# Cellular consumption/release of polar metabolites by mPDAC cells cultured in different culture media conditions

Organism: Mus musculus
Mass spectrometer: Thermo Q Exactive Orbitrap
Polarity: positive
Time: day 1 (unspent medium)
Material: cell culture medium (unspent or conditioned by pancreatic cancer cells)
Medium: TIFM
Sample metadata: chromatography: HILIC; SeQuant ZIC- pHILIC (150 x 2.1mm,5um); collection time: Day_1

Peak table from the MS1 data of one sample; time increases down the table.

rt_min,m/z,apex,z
7.31,166.094,7.6e4,-
7.31,175.108,6.1e4,-
7.31,243.075,5.7e4,-
7.31,332.150,5.0e4,-
7.31,142.123,4.6e4,-
7.31,203.103,4.4e4,-
7.31,138.092,3.8e4,-
7.31,193.112,3.8e4,-
7.33,164.094,4.1e5,-
7.33,296.157,3.9e5,-
7.33,129.076,3.8e5,-
7.33,168.077,2.7e5,-
7.33,280.166,2.4e5,-
7.33,146.083,2.2e5,-
7.33,269.071,1.4e5,-
7.33,167.101,1.1e5,-
7.33,267.167,9.2e4,-
7.33,317.208,9.0e4,-
7.33,98.072,6.0e4,-
7.33,201.113,4.1e4,-
7.35,116.073,1.9e5,-
7.35,172.153,7.3e4,-
7.35,144.928,7.1e4,-
7.35,219.077,7.0e4,-
7.35,289.161,6.6e4,-
7.35,227.044,6.5e4,-
7.35,192.062,5.4e4,-
7.35,84.045,5.2e4,-
7.35,408.369,5.1e4,-
7.35,186.150,4.4e4,-
7.37,196.111,6.7e5,-
7.37,171.077,4.5e5,1
7.37,172.061,3.2e5,-
7.37,218.093,3.1e5,-
7.37,292.151,1.5e5,-
7.37,104.067,1.0e5,-
7.37,186.161,5.8e4,-
7.37,190.085,3.9e4,-
7.39,138.095,2.2e5,-
7.39,209.115,1.3e5,-
7.39,302.276,8.8e4,-
7.39,167.013,5.6e4,-
7.39,144.066,5.4e4,-
7.39,234.918,5.1e4,-
7.41,167.113,1.4e5,-
7.41,268.151,9.7e4,-
7.41,151.036,7.0e4,-
7.41,369.178,6.2e4,-
7.41,145.986,5.8e4,-
7.41,156.071,5.0e4,-
7.43,178.123,3.1e5,-
7.43,161.074,2.2e5,-
7.43,136.043,1.0e5,-
7.43,200.103,5.2e4,-
7.43,152.057,4.4e4,-
7.43,231.125,4.1e4,-
7.43,512.417,4.0e4,-
7.43,220.082,3.9e4,-
7.43,284.198,3.9e4,-
7.45,128.954,4.1e5,-
7.45,152.102,2.4e5,-
7.45,179.056,1.6e5,-
7.45,301.172,9.8e4,-
7.45,179.049,9.8e4,-
7.45,121.040,5.8e4,-
7.45,134.091,5.7e4,-
7.45,276.145,5.4e4,-
7.45,199.170,5.2e4,-
7.45,865.330,4.5e4,-
7.45,234.134,4.2e4,-
7.47,156.077,2.9e5,-
7.47,160.097,1.3e5,-
7.47,227.087,1.0e5,-
7.47,140.048,8.7e4,-
7.47,223.150,7.9e4,-
7.47,205.105,7.8e4,-
7.47,250.179,5.0e4,-
7.47,260.137,4.6e4,-
7.47,276.158,4.0e4,-
7.47,275.278,4.0e4,-
7.49,157.074,9.3e5,-
7.49,81.045,8.3e5,-
7.49,184.072,5.3e5,1
7.49,228.099,7.0e4,-
7.49,105.068,4.7e4,-
7.51,316.191,8.1e4,-
7.51,181.100,7.2e4,-
7.51,192.160,5.2e4,-
7.51,553.802,4.6e4,-
7.51,226.141,4.2e4,-
7.53,283.073,2.0e5,-
7.53,118.081,2.0e5,-
7.53,137.083,1.6e5,-
7.53,162.097,1.2e5,-
7.53,302.148,8.7e4,-
7.53,162.078,8.2e4,-
7.53,263.087,6.5e4,-
7.53,390.170,4.8e4,-
7.53,91.113,4.8e4,-
7.53,600.850,4.7e4,-
7.53,182.049,3.9e4,-
7.53,141.103,3.8e4,-
7.53,79.990,3.8e4,-
7.55,183.161,9.8e4,-
7.55,173.093,6.9e4,-
7.55,422.870,4.4e4,-
7.55,266.101,3.9e4,-
7.57,129.103,1.4e5,-
7.57,262.150,7.5e4,-
7.57,168.947,6.5e4,-
7.57,180.045,5.8e4,-
7.57,133.064,5.2e4,-
7.57,159.451,5.1e4,-
7.59,264.156,5.1e5,-
7.59,243.080,2.2e5,-
7.59,130.093,1.2e5,-
7.59,346.195,9.1e4,-
7.59,159.568,6.3e4,-
7.59,380.338,5.4e4,-
7.59,183.078,5.0e4,-
7.59,321.914,4.5e4,-
7.61,84.081,3.0e5,-
7.61,130.092,2.7e5,-
7.61,247.149,1.4e5,-
7.61,368.219,8.8e4,-
7.61,118.052,8.4e4,-
7.61,419.317,5.5e4,-
7.61,254.116,5.0e4,-
7.61,468.391,4.7e4,-
7.61,85.212,4.4e4,-
7.63,170.093,4.7e5,-
7.63,119.084,2.5e5,-
7.63,130.091,1.8e5,-
7.63,118.069,1.7e5,-
7.63,378.170,1.6e5,-
7.63,236.145,1.5e5,-
7.63,392.288,8.1e4,-
7.63,84.064,7.8e4,-
7.63,260.146,7.4e4,-
7.63,267.163,7.2e4,-
7.63,250.989,6.3e4,-
7.63,75.114,5.3e4,-
7.63,130.067,5.3e4,-
7.63,341.042,4.7e4,-
7.63,115.993,4.1e4,-
7.65,118.082,7.1e5,-
7.65,118.099,4.7e5,-
7.65,118.073,4.1e5,-
7.65,130.081,2.6e5,-
7.65,130.082,2.6e5,-
7.65,193.134,2.1e5,1
7.65,178.108,1.5e5,-
7.65,130.101,1.5e5,-
7.65,118.066,1.2e5,-
7.65,186.088,1.2e5,-
7.65,166.073,1.1e5,-
7.65,662.500,8.4e4,-
7.65,212.123,8.2e4,-
7.65,286.153,7.4e4,-
7.65,135.103,7.2e4,-
7.65,130.104,6.5e4,-
7.65,168.775,6.3e4,-
7.65,256.781,6.2e4,-
7.65,301.112,5.7e4,-
7.65,115.986,5.3e4,-
7.65,300.202,5.3e4,-
7.65,221.040,5.2e4,-
7.65,169.098,5.2e4,-
7.65,163.076,5.0e4,-
7.65,152.945,4.9e4,-
7.65,149.338,4.6e4,-
7.65,638.344,4.3e4,-
7.65,146.713,3.9e4,-
7.67,158.154,4.2e5,-
7.67,122.100,1.8e5,-
7.67,132.091,1.6e5,-
7.67,130.072,1.3e5,-
7.67,341.175,1.3e5,-
7.67,215.095,1.3e5,-
7.67,244.119,1.2e5,-
7.67,177.116,1.1e5,-
7.67,261.145,1.0e5,-
7.67,182.132,1.0e5,-
7.67,128.071,9.7e4,-
7.67,212.066,8.9e4,-
7.67,200.129,8.3e4,-
7.67,96.081,7.2e4,-
7.67,159.455,7.0e4,-
7.67,190.050,6.7e4,-
7.67,106.972,6.5e4,-
7.67,158.611,6.2e4,-
7.67,668.183,5.8e4,-
7.67,144.157,5.7e4,-
7.67,235.081,5.7e4,-
7.67,133.820,5.7e4,-
7.67,115.618,5.4e4,-
7.67,328.219,5.2e4,-
7.67,186.113,4.6e4,-
7.67,314.180,4.4e4,-
7.67,108.151,4.4e4,-
